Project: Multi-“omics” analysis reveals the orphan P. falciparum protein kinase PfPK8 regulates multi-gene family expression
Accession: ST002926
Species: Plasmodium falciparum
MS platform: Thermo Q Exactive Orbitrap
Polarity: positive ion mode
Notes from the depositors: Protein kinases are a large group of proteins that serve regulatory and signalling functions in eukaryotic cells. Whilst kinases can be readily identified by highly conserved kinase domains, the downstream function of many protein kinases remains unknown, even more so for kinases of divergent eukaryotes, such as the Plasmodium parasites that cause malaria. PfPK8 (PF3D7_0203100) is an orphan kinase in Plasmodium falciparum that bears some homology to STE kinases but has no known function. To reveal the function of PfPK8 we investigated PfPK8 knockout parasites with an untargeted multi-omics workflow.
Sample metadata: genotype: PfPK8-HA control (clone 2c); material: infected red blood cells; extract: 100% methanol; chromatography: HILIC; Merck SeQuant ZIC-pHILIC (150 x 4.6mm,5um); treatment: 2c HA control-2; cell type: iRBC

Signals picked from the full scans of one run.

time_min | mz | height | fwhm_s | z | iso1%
14.81 | 186.077 | 1.0e7 | 12 | 1 | 8
14.81 | 184.046 | 5.7e6 | 13 | - | -
14.81 | 184.007 | 3.1e6 | 11 | - | -
14.81 | 185.070 | 3.0e6 | 13 | - | -
14.81 | 246.116 | 1.4e6 | 14 | - | -
14.83 | 429.182 | 3.0e6 | 12 | 1 | 23
14.83 | 508.109 | 2.6e6 | 13 | 1 | 18
14.83 | 184.138 | 2.6e6 | 10 | - | -
14.83 | 691.175 | 1.5e6 | 12 | - | -
14.85 | 184.060 | 1.3e7 | 10 | - | -
14.85 | 550.205 | 4.4e6 | 8 | 1 | 18
14.85 | 184.041 | 3.7e6 | 10 | - | -
14.85 | 184.135 | 2.2e6 | 12 | - | -
14.88 | 184.073 | 1.2e9 | 12 | 1 | 6
14.88 | 367.139 | 1.3e8 | 12 | 1 | 12
14.88 | 428.179 | 1.6e7 | 12 | - | -
14.88 | 245.113 | 1.3e7 | 16 | - | -
14.88 | 325.043 | 4.4e6 | 12 | 1 | 17
14.88 | 124.999 | 2.7e6 | 12 | - | -
14.88 | 300.084 | 1.6e6 | 12 | - | -
14.96 | 263.052 | 3.1e6 | 12 | - | -
14.97 | 446.119 | 1.4e6 | 9 | - | -
14.99 | 130.050 | 7.1e7 | 13 | 1 | 6
14.99 | 147.064 | 4.8e6 | 12 | - | -
14.99 | 397.149 | 4.2e6 | 9 | 1 | 12
14.99 | 147.086 | 4.0e6 | 12 | - | -
15.02 | 147.076 | 2.8e8 | 12 | 1 | 5
15.02 | 148.073 | 2.1e6 | 12 | - | -
15.02 | 130.060 | 1.4e6 | 8 | - | -
15.04 | 214.084 | 2.9e7 | 11 | 1 | 7
15.06 | 147.060 | 2.1e6 | 15 | - | -
15.06 | 404.214 | 1.7e6 | 14 | 1 | 18
15.07 | 336.048 | 3.7e6 | 12 | 1 | 14
15.07 | 276.728 | 2.4e6 | 361 | - | -
15.10 | 414.163 | 4.7e6 | 14 | 1 | 17
15.12 | 431.073 | 3.5e6 | 12 | 1 | 14
15.15 | 191.066 | 1.8e6 | 12 | - | -
15.17 | 231.097 | 9.3e7 | 12 | 1 | 10
15.17 | 489.114 | 8.5e6 | 12 | 1 | 15
15.17 | 245.061 | 3.6e6 | 13 | 2 | 16
